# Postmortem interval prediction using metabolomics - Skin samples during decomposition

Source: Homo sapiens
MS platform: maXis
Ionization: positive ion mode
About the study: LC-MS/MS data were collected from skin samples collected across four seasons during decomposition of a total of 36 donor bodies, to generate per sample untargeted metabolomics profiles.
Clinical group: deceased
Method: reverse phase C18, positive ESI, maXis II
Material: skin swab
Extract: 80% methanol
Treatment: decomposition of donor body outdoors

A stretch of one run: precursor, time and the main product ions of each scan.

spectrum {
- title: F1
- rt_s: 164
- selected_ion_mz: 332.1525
ProductMz  intensity
99.082  9
102.012  8
149.059  100
150.065  24
151.067  10
151.087  10
153.124  8
158.999  10
172.130  11
185.085  8
207.082  10
212.083  11
235.073  8
236.036  8
237.070  8
250.148  8
253.089  14
277.127  8
297.164  10
298.102  9
315.099  9
316.127  9
}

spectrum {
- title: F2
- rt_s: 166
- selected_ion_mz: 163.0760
ProductMz  intensity
105.034  40
163.077  100
}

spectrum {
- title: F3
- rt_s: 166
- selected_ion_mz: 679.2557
ProductMz  intensity
337.107  50
338.112  7
365.138  100
366.141  26
}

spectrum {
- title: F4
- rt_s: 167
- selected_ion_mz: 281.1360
ProductMz  intensity
83.086  7
113.094  8
123.042  8
129.058  9
153.122  7
155.114  9
161.100  9
165.090  7
181.147  8
195.098  7
199.075  9
215.029  7
223.084  9
225.111  7
247.172  10
258.209  7
263.177  7
263.240  9
265.147  21
265.231  11
279.137  9
281.139  100
}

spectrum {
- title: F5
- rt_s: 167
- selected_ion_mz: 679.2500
ProductMz  intensity
337.105  42
338.114  6
365.136  100
366.139  16
}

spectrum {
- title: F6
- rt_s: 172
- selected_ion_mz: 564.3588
ProductMz  intensity
133.085  36
177.097  17
181.040  15
181.058  15
221.139  18
227.083  15
248.094  14
251.129  20
252.124  15
254.108  12
267.140  12
283.166  13
301.103  12
309.155  12
323.133  16
333.116  13
337.104  100
338.108  13
441.265  12
499.192  13
547.319  54
548.338  22
}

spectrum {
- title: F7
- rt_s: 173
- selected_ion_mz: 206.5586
ProductMz  intensity
105.033  72
133.099  99
147.040  99
161.055  100
162.005  46
169.096  78
169.115  81
201.044  64
205.040  15
}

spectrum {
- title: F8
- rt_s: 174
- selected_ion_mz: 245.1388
ProductMz  intensity
125.077  13
130.058  14
130.122  14
153.083  11
157.129  19
160.993  16
181.119  22
184.071  13
185.114  42
189.102  12
189.116  16
190.112  14
191.143  13
203.049  8
209.157  19
211.132  16
226.188  16
227.060  11
229.140  12
237.113  23
243.103  16
245.141  100
}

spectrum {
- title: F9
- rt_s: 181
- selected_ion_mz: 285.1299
ProductMz  intensity
149.049  11
163.148  10
167.109  16
169.162  11
173.140  13
179.077  11
180.121  11
181.037  11
183.851  12
184.097  11
195.111  17
209.114  14
239.080  12
248.132  12
265.166  15
265.263  10
266.170  14
269.126  11
269.164  10
283.154  24
283.196  15
285.126  100
}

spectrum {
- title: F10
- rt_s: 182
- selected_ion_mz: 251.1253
ProductMz  intensity
103.055  43
111.063  64
121.036  37
121.060  42
167.074  45
171.039  38
175.082  41
179.005  32
180.162  37
193.087  43
195.106  35
197.120  32
207.059  33
209.082  27
215.024  35
215.086  49
215.144  45
224.045  31
229.073  31
232.178  34
237.139  16
251.128  100
}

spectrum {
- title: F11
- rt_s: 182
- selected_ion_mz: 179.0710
ProductMz  intensity
94.037  10
100.949  10
107.077  16
119.051  10
133.064  8
133.081  6
147.041  15
152.075  13
161.057  9
161.082  7
162.089  12
163.052  8
163.128  11
179.073  100
}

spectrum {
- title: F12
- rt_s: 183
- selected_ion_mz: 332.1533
ProductMz  intensity
97.083  6
105.033  22
106.039  5
125.057  7
139.033  6
149.015  5
149.062  100
150.060  6
168.078  6
183.086  6
185.112  5
211.125  6
245.143  6
260.717  6
262.065  5
290.107  5
298.143  5
313.181  5
315.126  8
316.097  5
330.228  6
330.270  6
}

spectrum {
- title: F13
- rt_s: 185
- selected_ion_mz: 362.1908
ProductMz  intensity
105.032  16
106.033  18
133.011  14
139.111  21
163.045  22
163.074  100
164.083  52
167.075  18
173.125  18
189.106  40
191.052  11
195.085  15
196.128  15
208.087  17
230.070  12
243.098  28
249.186  12
278.173  14
302.185  11
347.181  12
360.187  14
360.236  24
}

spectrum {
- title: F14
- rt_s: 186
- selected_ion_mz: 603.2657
ProductMz  intensity
227.059  14
245.069  19
263.081  30
415.165  100
416.167  19
417.164  5
433.170  5
}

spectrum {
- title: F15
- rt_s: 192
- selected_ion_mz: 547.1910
ProductMz  intensity
233.073  15
337.104  100
338.071  5
338.108  23
339.115  5
}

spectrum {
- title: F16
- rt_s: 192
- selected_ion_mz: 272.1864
ProductMz  intensity
99.042  44
105.039  38
119.050  51
147.115  59
152.136  54
166.118  46
172.130  95
182.075  39
185.156  65
211.130  59
215.018  40
229.150  45
235.061  43
236.178  46
237.141  46
244.938  44
253.137  77
254.025  63
254.175  55
254.215  100
262.842  49
267.025  44
}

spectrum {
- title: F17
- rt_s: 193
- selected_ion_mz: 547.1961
ProductMz  intensity
233.080  12
335.189  5
337.103  100
338.111  18
}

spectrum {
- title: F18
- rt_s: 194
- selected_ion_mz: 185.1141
ProductMz  intensity
99.072  6
109.103  8
117.062  5
130.101  6
131.979  8
160.963  5
167.145  8
169.088  4
179.961  7
185.115  100
}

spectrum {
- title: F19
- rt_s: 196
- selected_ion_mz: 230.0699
ProductMz  intensity
104.992  6
105.033  89
106.038  11
125.852  6
143.110  7
149.062  41
150.059  26
151.031  6
161.001  8
163.027  21
179.003  20
181.041  18
197.012  49
207.056  18
209.070  6
212.100  51
214.957  8
215.024  36
216.032  7
217.064  6
225.063  7
230.073  100
}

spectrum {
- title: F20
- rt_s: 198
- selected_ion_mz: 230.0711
ProductMz  intensity
103.039  13
105.036  100
106.034  27
125.100  13
130.037  13
149.058  17
160.993  30
163.005  14
173.092  9
175.025  12
178.975  10
179.004  17
184.167  10
195.108  12
197.010  43
197.995  9
207.051  18
211.132  19
212.102  27
213.019  11
215.020  46
230.067  58
}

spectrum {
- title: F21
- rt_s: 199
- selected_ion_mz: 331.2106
ProductMz  intensity
104.114  3
148.997  4
149.026  9
149.061  26
149.131  5
155.117  5
157.072  4
161.003  3
165.093  3
179.149  4
201.035  3
208.118  4
256.092  4
283.147  4
295.195  3
301.050  4
301.109  4
311.185  6
311.218  4
329.183  8
329.216  5
331.209  100
}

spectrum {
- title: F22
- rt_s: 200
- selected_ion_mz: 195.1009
ProductMz  intensity
93.071  4
121.103  5
123.080  4
145.018  6
166.088  4
177.077  3
179.115  4
195.097  100
}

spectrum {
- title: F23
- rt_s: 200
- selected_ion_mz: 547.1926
ProductMz  intensity
233.081  12
337.104  100
338.109  19
}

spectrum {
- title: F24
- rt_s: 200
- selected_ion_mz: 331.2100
ProductMz  intensity
105.038  14
125.097  8
143.109  11
149.060  92
150.032  8
150.062  16
153.070  9
157.043  8
161.096  9
171.096  13
173.118  27
196.128  9
203.100  8
216.028  9
227.131  8
251.127  8
282.203  9
291.153  8
296.190  9
299.158  9
329.160  18
331.209  100
}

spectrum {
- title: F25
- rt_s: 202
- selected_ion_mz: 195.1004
ProductMz  intensity
115.995  6
121.106  14
149.132  13
150.022  12
178.897  4
179.139  10
183.030  7
191.069  9
195.099  100
}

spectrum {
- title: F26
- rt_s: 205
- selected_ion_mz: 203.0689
ProductMz  intensity
117.063  58
123.054  71
139.110  49
141.094  19
142.148  60
143.074  62
148.070  76
157.140  58
160.980  47
163.006  41
171.078  29
179.002  100
181.039  42
186.190  52
}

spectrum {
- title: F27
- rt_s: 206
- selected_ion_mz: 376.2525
ProductMz  intensity
149.058  100
155.108  52
166.090  52
175.096  71
179.070  57
186.983  48
189.127  61
195.121  64
205.092  64
221.080  64
225.111  52
245.150  65
255.131  55
261.163  46
273.038  45
294.078  45
305.147  67
353.011  56
355.072  78
356.235  60
359.113  59
359.220  59
}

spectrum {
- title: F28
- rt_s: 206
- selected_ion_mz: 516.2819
ProductMz  intensity
95.086  7
127.038  6
133.089  20
135.120  7
175.125  6
175.151  6
177.107  10
193.162  16
194.139  6
200.206  7
210.123  7
211.170  100
212.179  18
267.167  7
277.101  11
305.139  29
306.143  6
307.161  10
307.207  8
463.248  9
513.269  7
516.281  70
}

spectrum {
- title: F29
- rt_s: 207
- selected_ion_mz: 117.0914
ProductMz  intensity
81.069  10
87.046  13
89.049  15
89.070  2
117.093  100
}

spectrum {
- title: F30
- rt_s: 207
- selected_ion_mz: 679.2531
ProductMz  intensity
145.097  4
337.104  51
338.109  7
365.043  5
365.136  100
366.140  18
367.150  6
}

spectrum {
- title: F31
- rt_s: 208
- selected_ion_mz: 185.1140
ProductMz  intensity
125.036  8
139.079  7
145.100  7
153.960  10
163.081  10
167.104  18
170.974  4
175.023  9
185.115  100
}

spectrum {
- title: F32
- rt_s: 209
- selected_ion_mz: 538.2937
ProductMz  intensity
89.049  12
133.092  24
151.043  15
157.888  12
177.112  21
178.085  10
188.101  9
189.071  10
221.066  12
234.084  11
270.136  11
273.070  9
291.116  21
294.072  9
295.220  10
314.228  10
322.090  9
337.105  21
379.165  10
535.167  11
535.246  10
538.300  100
}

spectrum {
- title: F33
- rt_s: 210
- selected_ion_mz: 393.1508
ProductMz  intensity
97.027  57
145.102  51
187.092  50
192.080  57
209.098  51
211.126  56
221.122  59
227.083  67
229.184  52
233.082  77
237.105  51
245.093  63
249.100  55
252.163  69
260.099  56
263.055  51
277.175  64
278.120  73
331.163  54
374.157  59
391.180  74
391.219  100
}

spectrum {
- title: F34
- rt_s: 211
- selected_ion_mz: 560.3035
ProductMz  intensity
87.046  13
89.054  29
131.067  19
133.086  100
177.114  72
178.116  18
203.130  13
221.139  35
233.086  14
249.136  16
267.158  26
283.173  28
287.164  19
317.018  12
325.137  14
327.200  22
331.139  12
335.167  12
337.072  18
337.107  81
365.145  13
371.227  25
}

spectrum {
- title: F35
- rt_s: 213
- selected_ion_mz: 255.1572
ProductMz  intensity
97.062  21
131.054  12
143.011  19
144.115  18
149.060  12
163.084  20
164.051  21
176.187  17
207.075  11
211.064  15
218.124  13
220.139  14
227.163  12
228.088  15
228.141  13
237.193  20
242.035  13
244.112  15
247.083  17
251.061  13
251.095  12
255.158  100
}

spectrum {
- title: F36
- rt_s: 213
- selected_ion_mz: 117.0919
ProductMz  intensity
89.023  4
117.091  100
}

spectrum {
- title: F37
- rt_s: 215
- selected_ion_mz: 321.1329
ProductMz  intensity
95.087  10
107.047  7
109.040  6
149.065  6
162.125  6
169.011  4
187.118  6
198.946  5
223.067  4
224.171  6
267.062  7
271.025  5
274.124  6
279.242  4
302.144  6
305.180  7
306.209  4
307.218  5
312.207  8
319.153  7
319.230  11
321.133  100
}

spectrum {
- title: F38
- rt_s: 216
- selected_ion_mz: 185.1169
ProductMz  intensity
142.123  95
149.095  100
167.089  53
167.140  79
}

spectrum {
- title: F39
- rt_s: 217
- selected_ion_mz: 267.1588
ProductMz  intensity
93.072  100
95.084  12
123.084  42
125.070  64
129.057  62
137.091  54
153.114  44
173.091  59
180.113  49
195.148  42
197.015  25
204.171  34
205.034  70
248.100  43
250.142  33
265.132  45
}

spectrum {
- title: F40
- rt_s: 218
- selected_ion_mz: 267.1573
ProductMz  intensity
96.032  15
105.040  12
107.090  14
147.072  12
151.117  10
163.034  17
172.146  13
181.114  12
193.120  12
207.134  10
209.096  10
215.001  10
243.063  10
248.129  18
248.984  14
249.100  14
249.138  11
250.079  10
252.100  14
259.107  15
259.160  14
267.155  100
}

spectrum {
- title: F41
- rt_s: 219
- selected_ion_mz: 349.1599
ProductMz  intensity
95.085  34
101.053  36
124.077  36
128.122  26
141.035  36
143.086  45
149.082  27
172.137  32
185.116  28
218.120  28
223.112  39
249.154  30
275.191  26
280.091  29
283.179  29
329.230  29
332.203  46
333.211  34
333.235  36
347.093  34
347.157  46
347.264  100
}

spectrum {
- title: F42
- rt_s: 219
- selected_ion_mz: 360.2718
ProductMz  intensity
91.033  18
113.060  13
121.101  13
163.072  66
163.116  13
164.077  18
165.083  12
173.121  20
174.150  27
201.194  16
243.144  14
246.145  17
246.178  32
249.069  17
256.165  22
269.061  13
277.051  12
281.089  13
339.221  14
342.245  19
358.247  16
360.277  100
}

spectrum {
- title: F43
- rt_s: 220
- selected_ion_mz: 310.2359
ProductMz  intensity
99.076  33
107.068  33
111.113  30
122.109  37
131.025  42
146.096  32
163.111  42
164.067  31
179.094  30
191.134  33
195.010  53
234.049  28
241.138  30
274.193  34
275.191  50
283.085  30
289.741  32
291.175  34
292.179  100
292.226  39
292.789  39
293.219  33
}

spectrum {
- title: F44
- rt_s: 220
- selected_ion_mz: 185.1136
ProductMz  intensity
101.086  8
109.092  7
112.122  10
139.108  13
158.150  10
162.984  9
163.068  7
163.112  13
167.117  9
171.048  10
180.109  8
180.993  8
181.082  8
181.121  15
185.114  100
}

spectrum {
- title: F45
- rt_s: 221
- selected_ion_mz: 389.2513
ProductMz  intensity
109.038  3
154.087  3
167.069  5
169.088  2
177.085  2
181.089  2
193.127  2
209.129  3
227.133  2
227.164  2
233.082  2
255.158  3
256.129  2
277.093  2
309.115  2
309.143  2
351.126  3
359.202  3
382.189  2
387.098  3
387.190  2
389.252  100
}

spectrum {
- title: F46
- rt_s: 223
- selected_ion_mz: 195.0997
ProductMz  intensity
99.037  2
99.075  3
105.024  2
135.114  3
138.102  2
159.096  2
163.042  2
177.131  3
195.099  100
}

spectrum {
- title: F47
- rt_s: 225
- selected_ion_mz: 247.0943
ProductMz  intensity
105.040  19
110.074  11
145.100  15
150.091  10
163.077  15
165.123  16
173.088  13
175.891  15
200.191  12
204.114  16
207.131  12
213.166  13
219.116  15
229.124  15
229.168  17
245.226  13
247.097  100
}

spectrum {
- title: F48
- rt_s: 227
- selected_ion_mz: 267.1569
ProductMz  intensity
95.063  9
105.034  8
107.040  7
108.036  7
115.082  8
127.050  8
155.115  8
163.024  6
175.137  11
177.072  9
191.071  8
197.010  9
205.181  6
206.125  10
209.096  10
217.083  8
223.134  11
249.150  13
250.120  6
251.122  10
251.215  33
267.154  100
}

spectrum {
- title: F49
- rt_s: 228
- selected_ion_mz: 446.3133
ProductMz  intensity
158.077  11
160.096  30
188.092  9
224.089  12
227.127  8
233.038  10
233.083  23
234.062  12
234.084  18
237.138  8
251.123  8
252.127  10
256.197  7
258.167  8
311.225  13
332.187  9
332.206  14
359.152  7
429.225  17
444.280  20
444.326  10
446.311  100
}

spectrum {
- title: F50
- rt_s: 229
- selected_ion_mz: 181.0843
ProductMz  intensity
105.033  28
134.036  16
135.082  19
140.954  14
141.957  5
157.972  24
159.970  13
163.043  22
163.063  15
181.083  100
}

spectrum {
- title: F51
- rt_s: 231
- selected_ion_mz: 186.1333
ProductMz  intensity
125.059  16
127.100  13
146.950  12
162.910  4
163.092  13
163.115  100
167.105  21
186.134  52
}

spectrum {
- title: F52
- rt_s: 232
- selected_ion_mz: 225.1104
ProductMz  intensity
85.064  3
89.945  4
137.066  8
179.008  14
179.047  11
179.076  5
181.128  9
185.094  6
191.107  6
206.046  6
208.145  15
225.107  100
}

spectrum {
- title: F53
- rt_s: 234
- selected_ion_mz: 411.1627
ProductMz  intensity
123.104  26
135.117  22
137.079  22
149.094  28
167.102  27
185.113  31
192.143  24
211.100  46
251.133  36
279.119  44
280.102  24
280.193  22
291.121  72
311.112  31
311.198  23
329.150  23
329.185  26
341.166  23
351.125  100
409.194  35
409.231  49
409.263  91
}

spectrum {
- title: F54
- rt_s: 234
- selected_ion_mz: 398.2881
ProductMz  intensity
123.020  14
173.119  21
177.124  14
185.113  14
191.107  17
192.047  16
196.172  20
233.140  15
243.159  14
284.183  25
293.185  17
322.225  15
336.209  14
337.076  14
347.086  19
349.116  16
361.228  16
378.267  15
380.274  19
396.244  22
396.275  36
398.292  100
}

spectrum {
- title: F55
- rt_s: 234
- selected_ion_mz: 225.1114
ProductMz  intensity
134.106  13
141.074  17
149.086  25
161.120  30
180.147  22
207.148  11
209.075  35
209.117  40
209.155  18
223.014  19
225.113  100
}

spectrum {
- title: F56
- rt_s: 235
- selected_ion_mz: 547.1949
ProductMz  intensity
233.079  23
261.110  9
337.103  100
338.109  23
339.111  6
}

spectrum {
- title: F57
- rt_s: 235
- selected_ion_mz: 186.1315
ProductMz  intensity
80.028  26
89.042  17
105.044  20
109.102  17
127.088  35
128.100  23
151.092  18
163.116  100
163.929  15
164.198  4
167.111  24
167.145  20
}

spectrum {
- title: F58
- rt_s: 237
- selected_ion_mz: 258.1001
ProductMz  intensity
89.054  37
99.046  41
105.026  31
114.089  30
131.083  52
160.988  46
163.080  100
164.047  50
164.081  49
187.166  37
197.013  68
197.117  38
216.043  78
223.101  42
227.053  32
227.177  38
238.202  58
240.097  32
241.190  43
255.036  42
256.198  57
258.099  64
}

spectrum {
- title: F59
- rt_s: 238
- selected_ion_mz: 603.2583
ProductMz  intensity
177.085  5
197.108  5
207.033  4
219.147  4
227.065  4
242.191  5
256.067  4
257.096  5
261.108  23
287.171  4
337.078  8
337.111  5
338.118  4
349.160  6
363.184  5
365.134  100
366.141  18
549.377  4
600.300  4
}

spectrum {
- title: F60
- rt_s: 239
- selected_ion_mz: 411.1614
ProductMz  intensity
143.113  13
149.072  13
167.069  7
173.125  8
223.089  11
225.157  12
229.146  7
234.075  9
257.041  8
258.032  7
264.081  10
290.172  8
291.094  10
294.175  13
335.217  8
351.125  10
383.115  13
387.101  7
394.284  7
409.190  10
409.236  26
411.167  100
}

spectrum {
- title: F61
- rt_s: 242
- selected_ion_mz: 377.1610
ProductMz  intensity
105.031  20
160.963  5
160.990  12
179.002  12
191.061  5
197.005  4
209.060  6
209.075  6
215.025  8
249.088  6
258.103  100
259.102  4
267.109  4
277.073  5
295.088  32
296.091  5
313.091  18
375.201  4
375.227  5
}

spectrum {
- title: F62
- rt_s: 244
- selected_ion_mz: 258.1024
ProductMz  intensity
95.070  18
105.032  42
106.035  16
118.093  17
160.986  28
163.076  100
164.079  53
167.141  19
178.989  14
179.008  19
191.055  20
197.013  89
197.089  31
214.975  13
215.024  59
229.034  16
239.118  22
239.135  22
239.169  48
240.113  18
240.131  18
248.087  14
}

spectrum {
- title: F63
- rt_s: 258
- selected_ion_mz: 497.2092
ProductMz  intensity
259.096  43
260.093  4
261.108  100
262.119  9
317.137  5
377.151  7
437.183  6
}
